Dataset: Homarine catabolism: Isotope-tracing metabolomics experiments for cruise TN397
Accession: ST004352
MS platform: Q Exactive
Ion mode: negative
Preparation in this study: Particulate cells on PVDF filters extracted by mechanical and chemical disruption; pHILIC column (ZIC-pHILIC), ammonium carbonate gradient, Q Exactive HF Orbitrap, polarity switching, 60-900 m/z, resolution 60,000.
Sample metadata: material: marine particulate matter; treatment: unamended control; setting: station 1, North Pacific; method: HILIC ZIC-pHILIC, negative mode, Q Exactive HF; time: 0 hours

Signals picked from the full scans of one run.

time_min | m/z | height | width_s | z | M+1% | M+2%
9.00 | 75.0076 | 7.7e5 | 77 | - | - | -
9.11 | 208.9344 | 9.5e5 | 29 | - | - | -
9.14 | 61.9871 | 2.0e6 | 19 | - | - | -
9.17 | 61.0167 | 6.3e5 | 26 | - | - | -
9.23 | 91.0291 | 6.0e5 | 7 | - | - | -
9.41 | 61.9871 | 2.2e6 | 20 | - | - | -
9.48 | 61.0166 | 6.4e5 | 7 | - | - | -
9.48 | 91.0291 | 6.3e5 | 12 | - | - | -
9.55 | 246.0574 | 6.1e5 | 95 | - | - | -
9.84 | 61.9871 | 2.2e6 | 8 | - | - | -
10.76 | 89.9686 | 7.7e5 | 44 | - | - | -
10.84 | 72.9420 | 3.8e6 | 49 | - | - | -
10.84 | 87.9715 | 1.1e6 | 44 | - | - | -
10.84 | 193.9787 | 7.6e5 | 44 | - | - | -
10.86 | 70.9449 | 4.7e6 | 47 | - | - | -
10.86 | 140.9750 | 1.3e6 | 39 | - | - | -
10.86 | 142.9721 | 1.3e6 | 41 | - | - | -
10.86 | 74.9390 | 8.1e5 | 44 | - | - | -
10.87 | 195.9758 | 1.1e6 | 41 | - | - | -
10.98 | 61.9872 | 2.5e6 | 66 | - | - | -
10.99 | 96.9687 | 2.0e7 | 105 | - | - | -
11.01 | 98.9657 | 7.7e6 | 103 | 1 | 1 | 1
11.01 | 92.9269 | 6.5e5 | 101 | - | - | -
11.02 | 130.8883 | 2.5e6 | 5 | 1 | 11 | 40
11.02 | 128.8912 | 2.2e6 | 5 | 1 | 14 | -
11.04 | 124.0064 | 8.8e5 | 10 | - | - | -
11.04 | 155.9104 | 7.5e5 | 4 | - | - | -
11.04 | 157.9075 | 6.3e5 | 4 | - | - | -
11.06 | 208.9344 | 1.6e6 | 12 | - | - | -
11.06 | 210.9314 | 7.0e5 | 12 | - | - | -
11.07 | 61.0167 | 7.9e5 | 5 | - | - | -
11.10 | 128.0316 | 7.1e5 | 11 | - | - | -
11.16 | 91.0291 | 7.3e5 | 8 | 1 | 6 | -
11.41 | 267.0725 | 1.2e7 | 10 | 1 | 11 | 2
11.41 | 132.0558 | 9.6e5 | 14 | - | - | -
11.44 | 80.9640 | 8.7e5 | 16 | - | - | -
11.46 | 145.0610 | 1.8e6 | 10 | 1 | 6 | -
11.47 | 91.0291 | 1.1e6 | 16 | - | - | -
11.52 | 61.9871 | 2.9e6 | 78 | - | - | -
11.55 | 80.9640 | 8.4e5 | 11 | - | - | -
11.60 | 95.9791 | 8.6e5 | 21 | - | - | -
11.66 | 121.0285 | 2.2e6 | 9 | 1 | 7 | -
11.66 | 115.0027 | 1.6e6 | 11 | 1 | 5 | -
11.67 | 165.0187 | 5.2e6 | 9 | 1 | 10 | 1
11.70 | 172.9573 | 4.5e6 | 22 | - | - | -
11.70 | 154.9466 | 1.2e6 | 23 | - | - | -
11.70 | 76.9689 | 1.2e6 | 35 | - | - | -
11.70 | 95.9791 | 1.0e6 | 31 | - | - | -
11.70 | 232.9247 | 6.9e5 | 17 | - | - | -
11.70 | 96.9763 | 6.7e5 | 43 | - | - | -
11.72 | 94.9795 | 1.9e7 | 55 | - | - | -
11.72 | 208.9344 | 1.3e6 | 24 | - | - | -
11.75 | 61.0165 | 6.7e5 | 6 | - | - | -
12.07 | 91.0291 | 1.3e6 | 24 | - | - | -
12.07 | 132.0558 | 1.2e6 | 71 | - | - | -
12.07 | 92.0243 | 8.6e5 | 94 | - | - | -
12.07 | 82.0399 | 5.9e5 | 56 | - | - | -
12.07 | 120.0557 | 5.9e5 | 21 | - | - | -
12.09 | 102.0550 | 7.5e5 | 12 | - | - | -
12.11 | 146.0451 | 5.4e6 | 13 | 1 | 6 | -
12.17 | 95.9791 | 6.3e5 | 50 | - | - | -
12.20 | 317.0552 | 6.4e5 | 13 | 1 | 13 | -
12.34 | 74.9927 | 5.8e5 | 89 | - | - | -
12.36 | 61.9871 | 2.3e6 | 13 | - | - | -
12.40 | 61.0167 | 6.9e5 | 5 | - | - | -
12.40 | 90.9702 | 6.0e5 | 24 | - | - | -
12.46 | 132.0293 | 1.3e6 | 12 | 1 | 5 | -
12.49 | 61.0174 | 5.6e5 | 10 | - | - | -
12.60 | 90.9703 | 6.9e5 | 13 | - | - | -
12.60 | 74.9927 | 6.1e5 | 4 | - | - | -
12.70 | 74.9926 | 5.9e5 | 5 | - | - | -
12.75 | 80.9641 | 9.1e5 | 64 | - | - | -
12.84 | 82.0287 | 5.7e5 | 46 | - | - | -
12.86 | 91.0291 | 1.2e6 | 30 | - | - | -
12.87 | 61.9871 | 2.3e6 | 18 | - | - | -
12.90 | 117.0183 | 1.0e6 | 11 | 1 | 7 | -
12.93 | 74.9927 | 7.2e5 | 15 | - | - | -
12.96 | 91.0291 | 1.1e6 | 19 | - | - | -
13.01 | 90.9703 | 8.2e5 | 22 | - | - | -
13.03 | 74.9926 | 7.1e5 | 6 | - | - | -
13.07 | 90.9702 | 8.1e5 | 4 | - | - | -
13.09 | 74.9926 | 7.0e5 | 4 | - | - | -
13.12 | 61.9871 | 2.2e6 | 7 | - | - | -
13.26 | 61.9871 | 1.9e6 | 5 | - | - | -
13.26 | 90.9702 | 8.9e5 | 11 | - | - | -
13.35 | 61.9871 | 2.0e6 | 12 | - | - | -
13.35 | 90.9702 | 8.9e5 | 7 | - | - | -
13.37 | 74.9927 | 7.3e5 | 7 | - | - | -
13.40 | 91.0291 | 1.1e6 | 16 | - | - | -
13.40 | 82.0399 | 6.0e5 | 18 | - | - | -
13.48 | 90.9703 | 8.9e5 | 7 | - | - | -
13.48 | 165.0187 | 8.3e5 | 10 | 1 | 8 | -
13.55 | 90.9702 | 8.9e5 | 5 | - | - | -
13.55 | 103.0026 | 5.7e5 | 7 | - | - | -
13.57 | 61.9871 | 1.8e6 | 7 | - | - | -
13.58 | 133.0133 | 1.4e6 | 22 | 1 | 5 | 3
13.63 | 61.0167 | 9.0e5 | 11 | - | - | -
13.66 | 90.9702 | 9.7e5 | 5 | - | - | -
13.68 | 61.9871 | 1.8e6 | 6 | - | - | -
13.72 | 90.9702 | 8.6e5 | 5 | - | - | -
13.74 | 82.0399 | 6.3e5 | 7 | - | - | -
13.76 | 92.0243 | 9.5e5 | 9 | - | - | -
13.76 | 80.9640 | 7.3e5 | 14 | - | - | -
13.85 | 90.9702 | 1.0e6 | 9 | - | - | -
13.88 | 61.9871 | 1.9e6 | 12 | - | - | -
13.88 | 81.0447 | 7.5e5 | 14 | - | - | -
13.88 | 82.0287 | 6.5e5 | 18 | - | - | -
13.94 | 61.9871 | 1.9e6 | 4 | - | - | -
13.94 | 105.0448 | 7.2e5 | 58 | - | - | -
13.97 | 90.9702 | 9.7e5 | 7 | - | - | -
14.02 | 61.9871 | 1.9e6 | 8 | - | - | -
14.08 | 91.0291 | 1.8e6 | 55 | 1 | 6 | -
14.08 | 92.0243 | 1.2e6 | 24 | - | - | -
14.08 | 145.0511 | 1.1e6 | 59 | - | - | -
14.08 | 82.0287 | 8.2e5 | 21 | - | - | -
14.08 | 82.0399 | 8.1e5 | 37 | - | - | -
14.10 | 81.0447 | 8.3e5 | 25 | - | - | -
14.18 | 90.9702 | 1.0e6 | 12 | - | - | -
14.18 | 74.9926 | 8.5e5 | 45 | - | - | -
14.22 | 92.0243 | 9.8e5 | 3 | - | - | -
14.22 | 148.0508 | 6.6e5 | 58 | - | - | -
14.24 | 61.9871 | 1.8e6 | 5 | - | - | -
14.24 | 80.9640 | 8.0e5 | 17 | - | - | -
14.27 | 90.9702 | 9.9e5 | 4 | - | - | -
14.27 | 74.9926 | 7.7e5 | 5 | - | - | -
14.32 | 74.9926 | 8.5e5 | 4 | - | - | -
14.33 | 92.0243 | 8.1e5 | 8 | - | - | -
14.46 | 82.0287 | 6.0e5 | 11 | - | - | -
14.49 | 90.9702 | 1.0e6 | 16 | - | - | -
14.56 | 98.9657 | 1.4e6 | 59 | - | - | -
14.60 | 97.9583 | 2.9e6 | 3 | - | - | -
14.61 | 62.9961 | 7.0e6 | 835 | - | - | -
14.64 | 61.0167 | 2.0e6 | 7 | - | - | -
14.66 | 176.9970 | 1.9e6 | 5 | - | - | -
14.66 | 61.0006 | 1.0e6 | 25 | - | - | -
14.66 | 96.7124 | 9.3e5 | 8 | - | - | -
14.66 | 330.8423 | 8.7e5 | 19 | - | - | -
14.66 | 216.8967 | 7.7e5 | 29 | - | - | -
14.66 | 95.9511 | 6.3e5 | 19 | - | - | -
14.67 | 96.9590 | 1.2e9 | 18 | 1 | 0 | 5
14.67 | 194.9271 | 1.4e8 | 18 | 1 | 0 | 9
14.67 | 97.9584 | 9.9e6 | 5 | - | - | -
14.67 | 390.8628 | 7.8e5 | 12 | - | - | -
14.67 | 407.8892 | 7.0e5 | 10 | - | - | -
14.69 | 79.9562 | 4.2e6 | 17 | - | - | -
14.69 | 292.8953 | 2.9e6 | 11 | - | - | -
14.69 | 195.9265 | 2.6e6 | 18 | - | - | -
14.69 | 176.9164 | 1.7e6 | 19 | - | - | -
14.70 | 96.9764 | 2.4e6 | 8 | - | - | -
14.72 | 97.9584 | 9.3e6 | 12 | - | - | -
14.72 | 314.8648 | 1.5e6 | 22 | - | - | -
14.72 | 216.9093 | 8.3e5 | 26 | - | - | -
14.72 | 505.8569 | 8.0e5 | 10 | - | - | -
14.73 | 96.9771 | 1.8e6 | 12 | - | - | -
14.73 | 174.9369 | 6.3e5 | 23 | - | - | -
14.73 | 96.8702 | 5.9e5 | 11 | - | - | -
14.75 | 97.2065 | 1.0e6 | 21 | - | - | -
14.75 | 96.7124 | 1.0e6 | 8 | - | - | -
14.75 | 90.0087 | 5.9e5 | 10 | - | - | -
14.79 | 96.9418 | 1.9e6 | 9 | - | - | -
14.79 | 61.9961 | 1.2e6 | 39 | - | - | -
14.82 | 136.0508 | 9.4e5 | 11 | - | - | -
14.82 | 82.0399 | 9.2e5 | 40 | - | - | -
14.82 | 66.0086 | 9.0e5 | 9 | - | - | -
14.84 | 80.9640 | 1.1e6 | 100 | - | - | -
14.85 | 96.9773 | 1.1e6 | 8 | - | - | -
14.85 | 61.0011 | 8.8e5 | 11 | - | - | -
14.85 | 96.9096 | 8.5e5 | 5 | - | - | -
14.87 | 145.0512 | 1.3e6 | 8 | - | - | -
14.87 | 120.0557 | 7.5e5 | 16 | - | - | -
14.88 | 96.7125 | 6.1e5 | 6 | - | - | -
14.91 | 61.9952 | 1.1e7 | 290 | - | - | -
14.93 | 61.9872 | 1.9e6 | 37 | - | - | -
15.01 | 61.0166 | 9.5e5 | 7 | - | - | -
15.03 | 136.9392 | 8.5e5 | 36 | 1 | 15 | -
15.11 | 91.0291 | 2.0e6 | 12 | - | - | -
15.11 | 105.0448 | 7.0e5 | 14 | - | - | -
15.22 | 61.0165 | 7.9e5 | 4 | - | - | -
15.29 | 90.9703 | 9.2e5 | 20 | - | - | -
15.30 | 88.9869 | 2.8e6 | 13 | 1 | 2 | -
15.35 | 61.9872 | 1.6e6 | 4 | - | - | -
15.46 | 61.9871 | 1.5e6 | 17 | - | - | -
15.54 | 90.9703 | 1.0e6 | 12 | - | - | -
15.62 | 92.0243 | 1.2e6 | 21 | 1 | 5 | -
15.62 | 66.0085 | 6.3e5 | 21 | - | - | -
15.62 | 76.9869 | 6.2e5 | 5 | - | - | -
15.64 | 82.0287 | 7.0e5 | 22 | - | - | -
15.68 | 61.9871 | 1.5e6 | 4 | - | - | -
15.70 | 90.0087 | 5.7e5 | 22 | - | - | -
15.73 | 90.9702 | 1.1e6 | 13 | - | - | -
15.79 | 61.0166 | 7.1e5 | 8 | - | - | -
15.82 | 61.9871 | 1.5e6 | 16 | - | - | -
15.95 | 94.9795 | 2.6e6 | 338 | - | - | -
15.95 | 90.9702 | 1.1e6 | 11 | - | - | -
15.98 | 98.9657 | 8.0e5 | 4 | - | - | -
16.00 | 90.9702 | 1.1e6 | 5 | - | - | -
16.06 | 106.0400 | 1.2e7 | 13 | 1 | 5 | -
16.06 | 83.0239 | 3.3e6 | 13 | 1 | 3 | -
16.06 | 91.0291 | 2.4e6 | 13 | - | - | -
16.06 | 65.0133 | 2.0e6 | 12 | 1 | 3 | -
16.06 | 68.0130 | 1.2e6 | 10 | - | - | -
16.06 | 145.0511 | 1.1e6 | 13 | 1 | 12 | -
16.06 | 136.0507 | 9.3e5 | 10 | - | - | -
16.06 | 81.0447 | 9.1e5 | 13 | - | - | -
16.06 | 82.0287 | 9.1e5 | 8 | - | - | -
16.06 | 82.0399 | 9.1e5 | 14 | - | - | -
16.06 | 105.0448 | 8.8e5 | 13 | - | - | -
16.06 | 120.0557 | 8.3e5 | 13 | - | - | -
16.06 | 148.0508 | 8.1e5 | 13 | 1 | 9 | -
16.06 | 163.0618 | 7.5e5 | 9 | 1 | 8 | -
16.06 | 121.0509 | 7.0e5 | 13 | - | - | -
16.06 | 95.0240 | 6.6e5 | 13 | - | - | -
16.06 | 130.0401 | 6.6e5 | 13 | 1 | 10 | -
16.06 | 118.0401 | 6.4e5 | 13 | 1 | 14 | -
16.06 | 66.0085 | 6.2e5 | 9 | - | - | -
16.06 | 123.0554 | 6.0e5 | 13 | - | - | -
16.08 | 132.0558 | 1.7e6 | 13 | - | - | -
16.08 | 92.0243 | 1.6e6 | 12 | 1 | 5 | -
16.08 | 76.9869 | 8.2e5 | 9 | - | - | -
16.08 | 116.9275 | 6.8e5 | 9 | - | - | -
16.11 | 61.9871 | 1.6e6 | 13 | - | - | -
16.11 | 90.9702 | 1.1e6 | 5 | - | - | -
16.15 | 98.9657 | 9.0e5 | 12 | - | - | -
16.25 | 61.9871 | 1.5e6 | 10 | - | - | -
16.33 | 61.0165 | 5.9e5 | 5 | - | - | -
16.36 | 98.9657 | 8.8e5 | 8 | - | - | -
16.42 | 96.9590 | 1.9e6 | 18 | - | - | -
16.42 | 61.9871 | 1.3e6 | 5 | - | - | -
16.52 | 116.9275 | 6.2e5 | 11 | - | - | -
16.56 | 90.9702 | 1.3e6 | 27 | - | - | -
16.56 | 98.9658 | 9.1e5 | 12 | - | - | -
16.58 | 61.9871 | 1.5e6 | 24 | - | - | -
16.67 | 80.9641 | 8.7e5 | 39 | - | - | -
16.72 | 61.0167 | 6.9e5 | 11 | - | - | -
16.74 | 96.9590 | 1.4e6 | 7 | - | - | -
16.86 | 98.9658 | 9.6e5 | 25 | - | - | -
16.88 | 90.9703 | 1.3e6 | 21 | - | - | -
17.12 | 80.9640 | 7.8e5 | 6 | - | - | -
17.13 | 61.9871 | 1.5e6 | 22 | - | - | -
17.24 | 98.9657 | 1.1e6 | 29 | - | - | -
17.26 | 90.9702 | 1.3e6 | 16 | - | - | -
17.29 | 61.0165 | 5.8e5 | 7 | - | - | -
17.41 | 61.9871 | 1.3e6 | 12 | - | - | -
17.46 | 116.9275 | 1.2e6 | 17 | - | - | -
17.49 | 90.9702 | 1.4e6 | 32 | - | - | -
17.55 | 96.9590 | 4.0e6 | 4 | - | - | -
17.55 | 61.9871 | 1.4e6 | 9 | - | - | -
17.57 | 92.0243 | 8.2e5 | 41 | - | - | -
17.65 | 80.9640 | 7.4e5 | 16 | - | - | -
17.68 | 98.9657 | 8.1e5 | 23 | - | - | -
17.76 | 61.9871 | 1.3e6 | 7 | - | - | -
17.80 | 80.9640 | 7.1e5 | 9 | - | - | -
17.86 | 90.9702 | 1.4e6 | 5 | - | - | -
17.90 | 92.0243 | 9.8e5 | 22 | - | - | -
17.90 | 136.0507 | 7.3e5 | 46 | - | - | -
17.91 | 80.9640 | 7.4e5 | 13 | - | - | -
17.91 | 120.0557 | 5.8e5 | 25 | - | - | -
17.93 | 61.9871 | 1.5e6 | 11 | - | - | -
18.16 | 90.9702 | 1.5e6 | 23 | - | - | -
18.18 | 74.9926 | 1.1e6 | 200 | - | - | -
18.24 | 80.9640 | 1.1e6 | 6 | - | - | -
18.27 | 82.0399 | 7.0e5 | 110 | - | - | -
18.28 | 61.9871 | 1.6e6 | 13 | - | - | -
18.28 | 61.0166 | 8.2e5 | 5 | - | - | -
18.36 | 68.0130 | 1.3e6 | 13 | - | - | -
18.36 | 76.9869 | 8.1e5 | 6 | - | - | -
18.36 | 81.0447 | 6.9e5 | 77 | - | - | -
18.36 | 95.0240 | 6.1e5 | 20 | - | - | -
18.38 | 92.0243 | 1.2e6 | 39 | - | - | -
18.38 | 82.0287 | 7.9e5 | 24 | - | - | -
18.46 | 98.9657 | 7.7e5 | 14 | - | - | -
18.49 | 90.9702 | 1.5e6 | 10 | - | - | -
18.55 | 61.9871 | 1.7e6 | 20 | - | - | -
18.59 | 90.9702 | 1.5e6 | 7 | - | - | -
18.61 | 96.9590 | 1.4e6 | 5 | - | - | -
18.75 | 98.9657 | 7.1e5 | 50 | - | - | -
18.77 | 90.9702 | 1.5e6 | 10 | - | - | -
18.77 | 120.0557 | 7.4e5 | 47 | - | - | -
18.78 | 61.9871 | 1.5e6 | 7 | - | - | -
18.83 | 118.9412 | 6.8e5 | 7 | - | - | -
18.86 | 238.8917 | 1.6e6 | 13 | - | - | -
18.87 | 118.9412 | 7.1e5 | 6 | - | - | -
18.91 | 90.9702 | 1.6e6 | 11 | - | - | -
18.97 | 61.9871 | 1.4e6 | 14 | - | - | -
18.97 | 82.0287 | 8.1e5 | 68 | - | - | -
18.97 | 120.0557 | 6.1e5 | 12 | - | - | -
19.08 | 61.0006 | 6.0e5 | 43 | - | - | -
19.16 | 61.9871 | 1.4e6 | 17 | - | - | -
19.25 | 90.9702 | 1.6e6 | 19 | - | - | -
19.30 | 80.9640 | 8.0e5 | 43 | - | - | -
19.35 | 90.9702 | 1.5e6 | 4 | - | - | -
19.35 | 120.0557 | 6.7e5 | 16 | - | - | -
19.36 | 82.0399 | 6.7e5 | 49 | - | - | -
19.39 | 120.0557 | 6.6e5 | 19 | - | - | -
19.41 | 136.0507 | 7.8e5 | 39 | - | - | -
19.41 | 81.0447 | 6.8e5 | 47 | 1 | 7 | -
19.46 | 61.9871 | 1.3e6 | 7 | - | - | -
19.46 | 74.9926 | 1.2e6 | 89 | - | - | -
19.53 | 98.9657 | 6.2e5 | 8 | - | - | -
19.60 | 98.9657 | 6.2e5 | 26 | - | - | -
19.85 | 61.9871 | 1.3e6 | 6 | - | - | -
19.92 | 90.9702 | 1.6e6 | 46 | - | - | -
19.95 | 120.0557 | 6.7e5 | 17 | - | - | -
20.00 | 96.9590 | 3.6e6 | 4 | - | - | -
20.00 | 61.9871 | 1.3e6 | 10 | - | - | -
20.11 | 80.9640 | 1.1e6 | 41 | - | - | -
20.14 | 82.0287 | 8.5e5 | 32 | - | - | -
20.14 | 66.0085 | 7.6e5 | 26 | - | - | -
20.14 | 95.0240 | 7.1e5 | 159 | 1 | 5 | -
20.14 | 98.9657 | 6.5e5 | 126 | - | - | -
20.16 | 91.0291 | 2.1e6 | 326 | - | - | -
20.16 | 92.0243 | 1.4e6 | 170 | - | - | -
20.16 | 120.0557 | 7.3e5 | 20 | - | - | -
20.16 | 107.0240 | 6.0e5 | 31 | - | - | -
20.16 | 121.0510 | 5.8e5 | 48 | - | - | -
20.16 | 90.0087 | 5.7e5 | 26 | - | - | -
20.19 | 76.9869 | 1.1e6 | 8 | - | - | -
20.19 | 163.0618 | 6.5e5 | 165 | - | - | -
20.22 | 61.9871 | 1.5e6 | 12 | - | - | -
20.23 | 90.9702 | 1.7e6 | 35 | - | - | -
20.27 | 96.9590 | 3.0e6 | 4 | - | - | -
20.28 | 81.0447 | 8.3e5 | 107 | - | - | -
20.28 | 82.0399 | 8.2e5 | 54 | - | - | -
20.30 | 86.0236 | 6.1e5 | 40 | - | - | -
20.30 | 61.9960 | 5.7e5 | 479 | - | - | -
20.33 | 120.0557 | 7.8e5 | 10 | - | - | -
20.36 | 61.9871 | 1.3e6 | 11 | - | - | -
20.41 | 61.0167 | 7.1e5 | 9 | - | - | -
20.42 | 82.0287 | 8.1e5 | 18 | 1 | 8 | -
20.44 | 65.0133 | 2.0e6 | 288 | - | - | -
20.44 | 136.0507 | 9.9e5 | 63 | - | - | -
20.58 | 96.9590 | 3.5e6 | 4 | - | - | -
20.58 | 61.9871 | 1.3e6 | 15 | - | - | -
20.58 | 136.0507 | 9.2e5 | 16 | - | - | -
20.58 | 148.0508 | 8.3e5 | 68 | - | - | -
20.66 | 86.0236 | 6.1e5 | 20 | - | - | -
20.73 | 90.9702 | 1.6e6 | 6 | - | - | -
20.81 | 76.9869 | 8.3e5 | 8 | - | - | -
20.84 | 61.9871 | 1.2e6 | 6 | - | - | -
20.86 | 80.9640 | 8.7e5 | 26 | - | - | -
20.94 | 96.9590 | 4.7e6 | 4 | - | - | -
20.94 | 61.9871 | 1.6e6 | 6 | - | - | -
21.01 | 90.9702 | 1.7e6 | 20 | - | - | -
21.05 | 82.0287 | 8.0e5 | 32 | - | - | -
21.05 | 86.0236 | 6.4e5 | 46 | - | - | -
21.06 | 82.0399 | 7.5e5 | 55 | - | - | -
21.08 | 96.9590 | 4.2e6 | 4 | - | - | -
21.08 | 61.9871 | 1.5e6 | 14 | - | - | -
21.14 | 96.9590 | 2.1e6 | 4 | - | - | -
21.14 | 80.9640 | 8.6e5 | 36 | - | - | -
21.14 | 105.0448 | 7.8e5 | 31 | - | - | -
21.23 | 96.9590 | 4.5e6 | 4 | - | - | -
21.23 | 61.9871 | 1.3e6 | 13 | - | - | -
21.25 | 136.0507 | 9.6e5 | 43 | - | - | -
21.25 | 95.0240 | 6.7e5 | 19 | - | - | -
21.26 | 74.9926 | 1.2e6 | 75 | - | - | -
21.34 | 96.9590 | 3.4e6 | 4 | - | - | -
21.40 | 82.0287 | 8.5e5 | 40 | - | - | -
21.48 | 90.0087 | 6.0e5 | 8 | - | - | -
21.50 | 96.9590 | 2.4e6 | 3 | - | - | -
21.50 | 61.9871 | 1.3e6 | 7 | - | - | -
21.55 | 105.0448 | 5.6e5 | 18 | - | - | -
21.61 | 61.9871 | 1.1e6 | 9 | - | - | -
21.64 | 80.9640 | 7.9e5 | 14 | - | - | -
21.65 | 86.0236 | 5.8e5 | 9 | - | - | -
21.65 | 95.0240 | 5.6e5 | 14 | - | - | -
21.73 | 93.0083 | 5.7e5 | 100 | - | - | -
21.75 | 96.9590 | 1.3e6 | 4 | - | - | -
21.84 | 96.9590 | 9.4e5 | 4 | - | - | -
21.84 | 80.9640 | 7.3e5 | 8 | - | - | -
21.86 | 82.0287 | 7.8e5 | 9 | - | - | -
21.86 | 86.0236 | 6.1e5 | 15 | - | - | -
21.92 | 80.9640 | 7.3e5 | 5 | - | - | -
21.97 | 61.9871 | 1.2e6 | 7 | - | - | -
22.00 | 76.9869 | 9.7e5 | 10 | - | - | -
22.06 | 96.9590 | 2.6e6 | 3 | - | - | -
22.06 | 61.9871 | 1.5e6 | 7 | - | - | -
22.06 | 82.0287 | 8.1e5 | 31 | - | - | -
22.08 | 90.9702 | 1.8e6 | 72 | - | - | -
22.09 | 61.0167 | 6.6e5 | 14 | - | - | -
22.11 | 80.9640 | 8.0e5 | 13 | - | - | -
22.22 | 96.9590 | 1.4e6 | 4 | - | - | -
22.22 | 82.0399 | 6.3e5 | 20 | - | - | -
22.23 | 105.0448 | 6.9e5 | 65 | - | - | -
22.33 | 61.0006 | 5.7e5 | 47 | - | - | -
22.34 | 61.9871 | 1.2e6 | 13 | - | - | -
22.39 | 82.0399 | 6.7e5 | 5 | - | - | -
22.40 | 95.0240 | 7.1e5 | 43 | - | - | -
22.42 | 61.9871 | 1.1e6 | 4 | - | - | -
22.44 | 81.0447 | 7.4e5 | 93 | - | - | -
22.44 | 82.0399 | 7.0e5 | 39 | - | - | -
22.44 | 86.0236 | 6.6e5 | 30 | - | - | -
22.44 | 107.0240 | 6.2e5 | 20 | - | - | -
22.47 | 96.9590 | 2.0e6 | 4 | - | - | -
22.48 | 61.9871 | 1.2e6 | 4 | - | - | -
22.48 | 61.0166 | 7.4e5 | 9 | - | - | -
22.50 | 120.0557 | 6.3e5 | 20 | - | - | -
22.50 | 90.0086 | 5.8e5 | 7 | - | - | -
22.50 | 130.0401 | 5.7e5 | 141 | - | - | -
22.63 | 96.9590 | 1.6e6 | 4 | - | - | -
